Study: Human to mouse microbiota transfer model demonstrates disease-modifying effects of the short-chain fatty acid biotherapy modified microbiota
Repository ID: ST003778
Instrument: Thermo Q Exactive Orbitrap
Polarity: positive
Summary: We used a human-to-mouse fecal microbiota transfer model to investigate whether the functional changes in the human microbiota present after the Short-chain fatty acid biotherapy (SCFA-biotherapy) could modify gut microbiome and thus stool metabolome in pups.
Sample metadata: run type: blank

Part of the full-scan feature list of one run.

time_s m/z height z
322 546.7955 1.0e5 -
322 110.0604 9.4e4 -
322 359.1608 9.4e4 -
322 245.1504 8.8e4 -
323 293.1616 4.5e5 -
323 148.0972 2.4e5 -
323 212.0747 2.2e5 -
323 212.1294 1.6e5 -
323 440.8312 1.4e5 -
323 290.8849 1.3e5 -
323 296.1975 1.2e5 -
323 356.2266 9.8e4 -
324 236.1759 3.7e5 -
324 186.0748 3.0e5 -
324 308.8864 2.7e5 -
325 95.0606 2.3e5 -
325 212.1170 2.2e5 -
326 212.0682 1.1e5 -
327 616.4082 2.8e5 1
327 166.0895 2.2e5 -
327 132.1135 1.8e5 -
327 357.1454 1.8e5 1
327 212.0790 1.7e5 -
328 202.1193 1.2e5 -
328 120.9726 1.1e5 -
335 254.1867 2.4e5 -
337 122.5475 1.0e5 -
337 147.0851 9.5e4 -
337 450.1959 9.0e4 -
340 114.0780 1.5e5 -
340 362.0239 1.0e5 -
341 318.1303 1.8e5 -
341 129.1390 1.3e5 -
341 142.0504 1.2e5 -
341 158.0974 1.0e5 -
342 202.0695 2.7e5 -
342 212.1291 1.9e5 -
342 173.1036 1.1e5 -
342 114.1044 1.1e5 -
343 471.3540 3.0e5 -
343 156.1500 1.9e5 -
344 89.1075 1.1e5 -
344 130.1230 1.0e5 -
346 402.8835 2.4e5 -
346 116.0167 1.6e5 -
346 208.9393 9.1e4 -
349 130.0978 3.0e5 -
349 632.8486 1.7e5 -
349 716.8308 1.4e5 -
349 570.8488 1.2e5 -
350 263.0821 2.8e5 1
350 694.8495 1.1e5 -
350 128.0822 1.0e5 -
356 486.8683 1.6e5 -
356 654.8302 9.8e4 -
358 334.8751 1.0e5 -
360 166.0895 1.8e5 -
362 212.9366 1.5e5 -
367 228.2692 3.0e5 -
367 198.1497 9.8e4 -
370 124.0761 2.4e5 -
370 128.9501 1.7e5 -
370 141.0916 8.5e4 -
371 380.8754 2.9e5 -
371 380.9013 2.9e5 -
372 274.9356 1.2e5 -
372 800.8135 1.1e5 -
373 228.1798 2.2e5 -
373 275.2237 1.6e5 -
373 610.8666 1.1e5 -
374 114.0783 1.4e5 -
375 166.0891 1.4e5 -
375 184.1452 1.3e5 -
375 102.0341 1.2e5 -
375 138.1156 1.1e5 -
376 446.8470 1.9e5 -
377 243.1862 9.8e4 -
378 252.9289 2.2e5 -
380 542.8575 8.5e4 -
381 548.8672 1.9e5 -
381 212.1294 1.2e5 -
385 526.8847 2.7e5 -
387 315.1346 1.5e5 -
390 212.1291 1.1e5 -
391 170.1294 1.3e5 -
394 241.1668 1.3e5 -
394 166.0894 1.0e5 -
394 131.1627 9.5e4 -
398 464.8839 2.0e5 -
403 424.8654 1.4e5 -
425 103.0869 3.5e5 -
426 292.8769 1.3e5 -
440 253.9241 2.0e5 -
442 319.8955 1.7e5 -
442 343.1546 1.4e5 -
443 166.0867 1.2e5 -
443 213.9318 8.9e4 -
445 310.2015 1.2e5 -
445 229.1912 1.0e5 -
446 234.1858 2.0e5 -
